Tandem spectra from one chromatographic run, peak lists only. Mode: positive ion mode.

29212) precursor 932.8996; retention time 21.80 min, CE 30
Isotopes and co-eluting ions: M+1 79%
# m/z	intensità
254.0288	35
434.9248	32
619.5677	100
633.5847	75
647.5944	79
889.2823	34

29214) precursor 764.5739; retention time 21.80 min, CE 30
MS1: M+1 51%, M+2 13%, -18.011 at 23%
# m/z	intensità
102.1275	100
160.8994	2
225.4258	2
299.5443	2

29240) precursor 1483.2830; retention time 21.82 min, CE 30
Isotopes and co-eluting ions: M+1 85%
# m/z	intensità
397.2764	98
525.5392	100

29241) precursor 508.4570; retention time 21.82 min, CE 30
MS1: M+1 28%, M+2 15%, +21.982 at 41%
# m/z	intensità
54.0286	27
58.0149	30
86.0871	26
88.1118	100
102.1280	32
275.2302	29
451.0814	31
460.7580	27
479.5534	27

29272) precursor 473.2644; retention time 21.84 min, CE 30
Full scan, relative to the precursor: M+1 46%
# m/z	intensità
59.0605	100
88.1118	76
95.1252	60
102.1275	75
116.1328	68
328.3621	62

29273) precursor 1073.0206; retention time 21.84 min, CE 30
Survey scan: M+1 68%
# m/z	intensità
151.8813	72
172.0796	100
291.9111	79
355.2665	76
859.8929	82

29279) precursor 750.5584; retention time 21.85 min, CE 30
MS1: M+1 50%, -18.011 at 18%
# m/z	intensità
88.1119	100
217.0318	3
271.8757	3
580.4852	3

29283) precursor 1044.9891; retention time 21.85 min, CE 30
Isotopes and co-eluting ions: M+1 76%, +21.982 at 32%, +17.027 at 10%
# m/z	intensità
123.5307	98
141.1466	94
157.1610	86
181.7937	100

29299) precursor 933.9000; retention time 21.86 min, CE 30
# m/z	intensità
111.6485	65
114.2536	80
154.5219	89
214.4681	73
230.4765	75
273.6440	65
338.9013	67
468.6008	65
619.5669	83
620.5912	100

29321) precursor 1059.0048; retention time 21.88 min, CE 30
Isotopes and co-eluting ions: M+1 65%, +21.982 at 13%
# m/z	intensità
153.4074	100
224.2965	83
438.5739	82

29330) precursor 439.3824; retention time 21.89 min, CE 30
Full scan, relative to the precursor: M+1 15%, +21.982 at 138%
# m/z	intensità
101.1059	70
102.1281	100
133.0861	82
221.8584	77
292.9166	72

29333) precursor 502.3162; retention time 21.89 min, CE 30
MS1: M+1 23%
# m/z	intensità
88.1119	100
91.1096	19
199.9694	16
427.8281	19

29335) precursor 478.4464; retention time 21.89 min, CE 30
# m/z	intensità
88.1119	100

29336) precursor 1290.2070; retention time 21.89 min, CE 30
# m/z	intensità
321.9385	85
415.7567	84
703.1782	88
733.1547	99
736.0580	100

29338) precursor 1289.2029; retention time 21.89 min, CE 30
# m/z	intensità
161.7992	84
184.0276	92
197.8631	98
548.6489	90
556.5717	100

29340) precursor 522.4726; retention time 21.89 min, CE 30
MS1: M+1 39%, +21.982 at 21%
# m/z	intensità
88.1121	100
102.1281	58
350.1764	43
475.0207	42

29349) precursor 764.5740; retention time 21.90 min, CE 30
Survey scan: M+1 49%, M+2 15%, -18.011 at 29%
# m/z	intensità
102.1275	100

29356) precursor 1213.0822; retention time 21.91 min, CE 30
# m/z	intensità
266.9397	50
411.6743	59
524.7560	52
549.4907	100
832.3597	58
885.0980	56

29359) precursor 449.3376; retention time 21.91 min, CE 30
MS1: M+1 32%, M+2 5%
# m/z	intensità
59.0603	100
71.0680	32
265.7182	29
279.8008	34

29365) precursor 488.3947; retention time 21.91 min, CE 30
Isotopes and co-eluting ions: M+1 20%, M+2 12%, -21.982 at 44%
# m/z	intensità
53.2185	51
57.5029	47
74.0963	84
88.1121	100
201.2673	48

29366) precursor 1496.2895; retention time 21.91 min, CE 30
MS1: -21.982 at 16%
# m/z	intensità
153.9705	75
158.1571	90
203.8445	88
263.9445	83
267.1388	76
297.7583	83
360.1805	79
366.2946	83
386.6624	77
395.7208	78
441.9815	78
464.9086	83
489.8192	90
503.9876	94
558.5650	69
575.5074	74
617.3881	82
627.2126	69
627.6656	70
670.7628	83
689.8931	74
724.2252	95
814.4849	75
843.1578	78
880.1161	93
883.8346	90
948.4700	76
1115.2197	99
1132.8429	80
1137.9023	84
1230.5297	83
1234.2914	100
1235.2347	79
1335.3735	80
1423.0889	89
1460.0077	87

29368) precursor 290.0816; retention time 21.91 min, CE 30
# m/z	intensità
120.9045	34
144.1859	34
158.1134	34
169.9674	61
187.9765	84
205.9882	100

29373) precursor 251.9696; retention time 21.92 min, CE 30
# m/z	intensità
63.7654	16
66.2938	17
67.8265	13
76.5454	14
77.5081	14
102.1278	100
135.5133	12
175.3208	14
208.8939	15
223.1640	13

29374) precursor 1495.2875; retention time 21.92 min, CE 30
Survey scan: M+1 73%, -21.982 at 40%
# m/z	intensità
184.0100	73
292.3289	77
308.5413	76
348.1889	100

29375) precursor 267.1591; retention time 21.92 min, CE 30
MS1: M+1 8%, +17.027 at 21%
# m/z	intensità
50.6122	81
56.6286	93
61.2996	87
75.0134	83
87.0506	100
100.7821	84
108.8407	88
119.6538	81
128.7305	78
197.1172	94

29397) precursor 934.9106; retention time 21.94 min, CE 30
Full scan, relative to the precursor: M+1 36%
# m/z	intensità
264.2794	94
384.4329	100
690.2230	98

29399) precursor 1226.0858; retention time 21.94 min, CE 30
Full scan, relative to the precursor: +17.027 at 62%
# m/z	intensità
160.0507	89
291.2219	94
580.6386	100

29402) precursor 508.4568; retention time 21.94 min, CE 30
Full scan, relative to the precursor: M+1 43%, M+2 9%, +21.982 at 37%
# m/z	intensità
83.0169	24
88.1119	100
106.0916	23
110.0532	23
118.1217	27
138.9021	23
256.0782	23
435.2853	24

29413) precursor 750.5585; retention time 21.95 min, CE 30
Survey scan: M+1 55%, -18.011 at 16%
# m/z	intensità
88.1119	100
101.9087	2
155.0793	3
205.8631	2

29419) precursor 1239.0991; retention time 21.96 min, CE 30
# m/z	intensità
135.1171	63
137.1324	52
149.1331	53
161.1318	28
163.1485	41
175.1472	26
177.1653	27
325.2755	61
575.5014	100
998.5070	33

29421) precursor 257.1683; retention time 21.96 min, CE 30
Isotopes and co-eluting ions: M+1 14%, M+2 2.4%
# m/z	intensità
175.0906	14
257.1677	100

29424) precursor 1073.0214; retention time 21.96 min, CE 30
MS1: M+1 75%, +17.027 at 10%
# m/z	intensità
347.4355	100
607.2847	86
651.0121	84

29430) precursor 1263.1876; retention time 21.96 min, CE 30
# m/z	intensità
155.2499	96
155.7483	82
231.3000	91
727.8774	100

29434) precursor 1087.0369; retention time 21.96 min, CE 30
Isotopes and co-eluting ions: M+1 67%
# m/z	intensità
172.9811	95
314.7370	87
325.3819	94
821.0303	100

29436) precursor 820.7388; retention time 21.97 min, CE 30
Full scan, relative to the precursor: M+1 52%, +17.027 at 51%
# m/z	intensità
101.9114	77
130.3002	84
157.0632	100
174.5476	80
180.6270	81
767.2067	97

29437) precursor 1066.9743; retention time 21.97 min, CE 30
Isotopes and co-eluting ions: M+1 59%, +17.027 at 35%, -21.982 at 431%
# m/z	intensità
145.3894	86
420.6741	78
609.0092	87
623.2399	100

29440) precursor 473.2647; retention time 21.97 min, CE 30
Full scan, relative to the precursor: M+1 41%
# m/z	intensità
59.0605	100
105.0998	30
138.2038	29
154.6530	27
209.3341	27

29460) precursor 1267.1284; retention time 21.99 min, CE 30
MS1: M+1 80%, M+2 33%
# m/z	intensità
182.1918	97
314.9656	100
549.8702	90
1010.8163	92

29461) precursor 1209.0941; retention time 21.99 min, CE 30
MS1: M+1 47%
# m/z	intensità
185.1324	59
295.0593	64
404.2876	68
860.6227	100

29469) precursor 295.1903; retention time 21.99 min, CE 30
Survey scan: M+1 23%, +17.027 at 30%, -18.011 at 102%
# m/z	intensità
56.4154	93
58.4471	99
63.1588	91
78.2863	94
86.5151	87
116.9034	100

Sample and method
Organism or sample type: Caenorhabditis elegans
Mass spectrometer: Thermo Orbitrap ID-X Tribrid
Material: whole worms (day 1 adults)
Genotype: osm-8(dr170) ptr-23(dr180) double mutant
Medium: NGM plates with OP50, 51 mM NaCl
Method: positive mode lipidomics, C18
Time: day 1 adult
Sample: sample source: C.Elegans tissue
Data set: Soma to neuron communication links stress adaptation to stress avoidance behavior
